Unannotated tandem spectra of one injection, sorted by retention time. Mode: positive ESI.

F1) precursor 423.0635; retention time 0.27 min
80.949;7, 82.947;3, 129.051;3, 185.038;4, 203.052;14, 259.023;2, 267.044;5, 365.106;100, 366.109;13, 367.110;3

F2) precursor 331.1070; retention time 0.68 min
105.034;29, 146.975;4, 149.061;100, 150.063;14, 157.085;32, 189.043;5, 191.061;7, 199.091;4, 209.071;7, 233.068;4

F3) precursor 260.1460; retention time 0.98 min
118.047;23, 125.096;10, 127.052;14, 144.062;12, 162.081;14, 171.086;100, 180.091;53, 199.064;19, 217.075;42, 235.085;8

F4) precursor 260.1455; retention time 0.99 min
118.047;22, 125.095;9, 127.052;20, 144.063;19, 162.081;13, 171.086;100, 180.091;53, 199.064;20, 217.075;50, 235.084;10

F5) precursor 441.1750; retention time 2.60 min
185.042;6, 201.044;8, 204.076;7, 233.078;13, 241.145;4, 251.128;4, 279.120;5, 301.068;6, 441.174;100

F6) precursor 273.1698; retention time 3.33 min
107.088;6, 119.087;6, 125.070;6, 133.102;5, 149.098;5, 151.074;11, 160.078;6, 192.097;5, 203.038;6, 273.169;100

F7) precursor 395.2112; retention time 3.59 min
123.047;5, 147.122;3, 149.060;3, 151.042;3, 281.107;3, 299.121;3, 319.038;3, 377.204;3, 393.196;8, 395.209;100

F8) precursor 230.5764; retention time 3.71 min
77.041;7, 95.051;11, 105.036;100, 106.040;10, 149.063;48, 150.066;9, 160.995;11, 179.006;28, 197.016;52, 215.027;73

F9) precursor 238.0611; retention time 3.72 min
77.041;7, 95.053;14, 105.037;100, 106.040;8, 149.063;29, 150.988;62, 168.999;29, 195.013;8, 212.988;18, 230.999;6

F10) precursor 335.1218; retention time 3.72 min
105.036;87, 149.063;19, 163.031;21, 179.005;21, 197.016;39, 207.058;15, 215.027;57, 230.075;100, 267.059;35, 285.070;51

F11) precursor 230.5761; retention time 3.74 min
95.051;14, 105.036;100, 106.039;9, 149.063;42, 160.994;15, 163.032;9, 179.005;38, 197.016;65, 215.027;96, 216.030;9

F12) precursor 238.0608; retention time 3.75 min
77.041;9, 95.052;16, 105.036;100, 106.039;10, 148.992;6, 149.062;24, 150.988;44, 168.998;26, 212.987;14, 230.999;7

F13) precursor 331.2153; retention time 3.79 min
105.036;10, 149.062;18, 163.029;2, 197.013;2, 215.028;4, 229.081;2, 230.072;3, 285.072;3, 329.200;6, 331.215;100

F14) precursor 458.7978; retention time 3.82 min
89.062;14, 133.089;17, 177.115;7, 233.082;33, 233.118;7, 234.087;4, 247.062;4, 249.151;6, 251.167;100, 252.170;8

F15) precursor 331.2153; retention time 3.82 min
105.035;19, 149.063;39, 150.067;4, 153.094;5, 197.014;3, 215.025;7, 267.057;5, 285.071;3, 329.203;11, 331.215;100

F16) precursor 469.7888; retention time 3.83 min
89.062;50, 133.088;51, 144.079;19, 177.115;34, 233.083;58, 261.114;100, 262.122;20, 263.131;19, 275.086;20, 467.269;52

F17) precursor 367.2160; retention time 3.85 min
179.005;20, 197.017;35, 215.029;57, 251.128;98, 267.059;29, 293.141;19, 349.204;20, 365.143;28, 365.203;56, 367.216;100

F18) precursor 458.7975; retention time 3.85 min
105.033;8, 215.027;13, 233.046;7, 233.083;100, 234.086;10, 247.091;8, 249.151;42, 251.166;24, 267.056;9, 285.063;8

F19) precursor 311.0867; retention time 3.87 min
92.052;23, 108.047;39, 154.064;11, 155.072;8, 156.015;40, 156.080;100, 173.062;8, 218.027;7, 245.108;12, 311.087;17

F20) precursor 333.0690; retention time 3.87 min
105.035;35, 149.062;100, 179.005;17, 197.017;30, 209.074;25, 215.027;73, 230.078;13, 285.070;11, 331.216;19, 333.069;49

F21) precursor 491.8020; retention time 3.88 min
89.061;57, 133.089;100, 166.093;25, 177.114;48, 215.027;36, 233.082;31, 281.178;27, 285.071;58, 303.038;22, 469.257;29

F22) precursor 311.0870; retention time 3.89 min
92.052;27, 108.047;40, 154.064;12, 155.072;7, 156.015;38, 156.080;100, 173.062;8, 218.027;7, 245.107;8, 311.086;13

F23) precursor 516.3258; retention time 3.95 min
73.031;25, 80.058;22, 89.063;73, 102.071;26, 124.084;27, 133.089;100, 177.117;32, 211.174;31, 233.084;30, 305.141;48

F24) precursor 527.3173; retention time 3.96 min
89.062;74, 102.070;11, 124.084;13, 133.088;100, 134.092;9, 144.079;22, 177.115;35, 181.055;12, 221.143;14, 233.082;12

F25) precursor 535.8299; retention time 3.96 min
89.062;94, 105.037;21, 133.088;100, 144.080;62, 166.094;21, 177.117;93, 221.143;34, 233.082;30, 325.132;19, 325.206;16

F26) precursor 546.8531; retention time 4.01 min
89.062;50, 124.084;9, 133.089;44, 155.104;11, 163.042;10, 177.116;22, 233.085;21, 335.191;23, 337.111;100, 338.116;23

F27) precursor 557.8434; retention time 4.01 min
89.062;68, 123.046;18, 133.088;100, 144.082;63, 177.114;53, 233.083;25, 347.150;18, 349.182;22, 349.204;27, 351.191;18

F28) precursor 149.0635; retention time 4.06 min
77.042;28, 95.052;36, 105.038;100, 106.042;9, 149.062;13

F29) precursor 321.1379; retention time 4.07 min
105.036;8, 109.068;2, 119.091;3, 149.063;2, 179.010;3, 187.076;3, 199.099;3, 215.029;6, 319.161;2, 321.138;100

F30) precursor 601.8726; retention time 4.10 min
87.046;12, 89.063;61, 102.071;31, 124.084;20, 133.089;100, 146.098;11, 155.104;12, 177.118;30, 221.140;9, 365.145;9

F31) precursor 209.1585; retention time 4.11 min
77.041;6, 91.057;2, 95.052;15, 105.037;100, 105.073;4, 106.040;4, 107.089;2, 149.063;40, 149.100;4, 150.067;3

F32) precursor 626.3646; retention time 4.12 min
133.089;5, 479.003;3, 540.019;3, 541.021;10, 542.024;2, 559.032;4, 622.041;5, 623.047;100, 624.048;27, 626.366;12

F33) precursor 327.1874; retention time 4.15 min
107.051;8, 133.068;25, 135.084;10, 145.069;39, 215.029;10, 221.122;100, 222.127;10, 239.134;15, 257.143;10, 265.148;21

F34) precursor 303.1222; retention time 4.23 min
105.037;29, 149.063;11, 150.988;10, 155.111;10, 185.090;16, 203.101;26, 221.112;51, 229.080;32, 247.091;100, 265.103;34

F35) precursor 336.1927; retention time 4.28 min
105.037;9, 125.063;7, 131.002;8, 149.016;9, 197.018;10, 215.027;18, 259.087;6, 263.078;7, 285.068;7, 336.194;100

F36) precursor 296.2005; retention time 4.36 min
121.105;20, 125.062;100, 127.115;26, 145.104;20, 149.101;22, 163.116;25, 197.015;41, 209.123;42, 215.027;64, 221.075;32

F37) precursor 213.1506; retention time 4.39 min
77.042;8, 93.073;9, 95.052;12, 105.036;100, 106.040;12, 107.088;10, 119.088;8, 135.120;19, 149.064;42, 150.067;6

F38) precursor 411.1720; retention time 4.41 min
107.088;28, 131.089;40, 149.099;77, 231.105;17, 232.106;13, 291.126;72, 351.149;100, 352.152;24, 409.263;32, 411.172;94

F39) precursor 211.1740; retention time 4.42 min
77.041;8, 93.072;5, 95.052;9, 105.037;100, 105.072;5, 106.040;7, 107.088;7, 133.104;7, 135.121;11, 149.063;47

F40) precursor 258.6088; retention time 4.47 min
95.052;5, 105.036;100, 106.039;8, 160.995;8, 163.079;34, 164.083;4, 179.005;21, 197.017;42, 215.028;69, 216.033;6

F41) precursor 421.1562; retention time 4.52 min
105.036;7, 149.063;7, 215.028;5, 258.108;6, 295.093;5, 305.105;6, 313.104;6, 419.209;6, 419.248;16, 421.157;100

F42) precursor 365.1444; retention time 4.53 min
105.036;47, 160.995;12, 163.080;10, 179.006;25, 197.017;43, 215.028;88, 244.089;12, 258.107;100, 295.091;22, 313.103;41

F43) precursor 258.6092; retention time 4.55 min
95.052;6, 105.037;100, 106.040;9, 160.995;16, 163.080;33, 179.006;34, 197.017;61, 211.033;5, 215.028;92, 216.031;8

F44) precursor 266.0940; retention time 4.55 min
105.037;100, 130.982;12, 148.993;20, 150.988;72, 163.079;16, 168.998;34, 191.020;10, 209.031;34, 212.989;16, 253.021;28

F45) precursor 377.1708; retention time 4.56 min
105.037;30, 179.006;12, 191.064;6, 197.017;21, 209.075;7, 215.028;35, 258.108;100, 259.110;6, 295.092;18, 313.103;25

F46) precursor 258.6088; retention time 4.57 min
95.052;6, 105.036;100, 106.040;9, 160.995;15, 163.079;29, 179.006;29, 197.017;54, 211.033;6, 215.028;84, 216.031;6

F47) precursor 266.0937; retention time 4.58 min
105.036;100, 130.983;9, 148.994;19, 150.988;64, 163.079;15, 168.999;43, 191.018;11, 209.031;37, 212.990;18, 253.019;27

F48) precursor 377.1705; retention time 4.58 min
105.037;34, 160.995;8, 179.006;14, 191.064;8, 197.016;25, 209.073;11, 215.028;49, 258.107;100, 295.092;20, 313.102;30

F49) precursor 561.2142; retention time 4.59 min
179.006;10, 197.016;20, 215.028;35, 261.116;13, 295.092;33, 313.103;46, 323.087;100, 324.089;18, 341.097;75, 342.102;11

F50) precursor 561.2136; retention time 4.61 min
179.005;13, 197.017;27, 215.027;41, 255.060;11, 295.093;31, 313.102;43, 323.088;100, 324.091;18, 341.098;71, 342.103;12

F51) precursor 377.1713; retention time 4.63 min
105.037;23, 179.006;22, 197.017;43, 197.088;24, 206.094;13, 209.073;11, 215.028;65, 258.108;100, 295.093;50, 313.103;27

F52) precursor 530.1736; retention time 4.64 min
105.037;33, 163.080;83, 209.031;19, 253.022;100, 272.020;17, 293.056;17, 311.065;80, 312.068;16, 316.011;49, 334.021;48

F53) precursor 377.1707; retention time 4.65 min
105.036;30, 179.005;28, 197.017;56, 197.088;24, 206.093;14, 209.074;12, 215.027;82, 258.107;100, 295.092;61, 313.103;32

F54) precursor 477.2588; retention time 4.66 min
105.036;21, 117.094;10, 163.079;100, 164.082;10, 239.133;28, 240.136;4, 253.020;3, 261.116;3, 311.064;2

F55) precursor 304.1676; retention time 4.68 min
105.036;42, 160.995;20, 179.004;28, 197.017;54, 215.027;100, 229.079;25, 231.095;31, 247.090;52, 269.110;34, 287.122;60

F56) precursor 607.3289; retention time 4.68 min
247.091;6, 269.112;6, 287.122;6, 351.192;12, 369.202;39, 370.207;8, 387.214;100, 388.217;22, 389.216;3, 607.329;5

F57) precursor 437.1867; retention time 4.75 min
149.061;7, 175.112;9, 197.017;7, 377.165;13, 377.236;7, 417.271;12, 435.173;22, 435.246;47, 435.280;100, 437.189;13

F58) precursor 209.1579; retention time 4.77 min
77.042;4, 84.964;4, 95.051;16, 105.036;100, 106.040;5, 135.118;3, 149.063;48, 150.067;4, 169.079;2, 193.081;7

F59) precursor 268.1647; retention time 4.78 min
99.083;44, 105.037;100, 105.072;31, 109.030;73, 143.110;42, 149.063;51, 150.984;75, 207.139;46, 249.153;30

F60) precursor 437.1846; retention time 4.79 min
175.115;9, 235.138;19, 236.139;3, 317.144;4, 377.164;14, 378.169;3, 435.171;100, 435.246;3, 435.277;4, 437.182;7

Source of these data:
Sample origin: Homo sapiens
Mass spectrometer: maXis
Preparation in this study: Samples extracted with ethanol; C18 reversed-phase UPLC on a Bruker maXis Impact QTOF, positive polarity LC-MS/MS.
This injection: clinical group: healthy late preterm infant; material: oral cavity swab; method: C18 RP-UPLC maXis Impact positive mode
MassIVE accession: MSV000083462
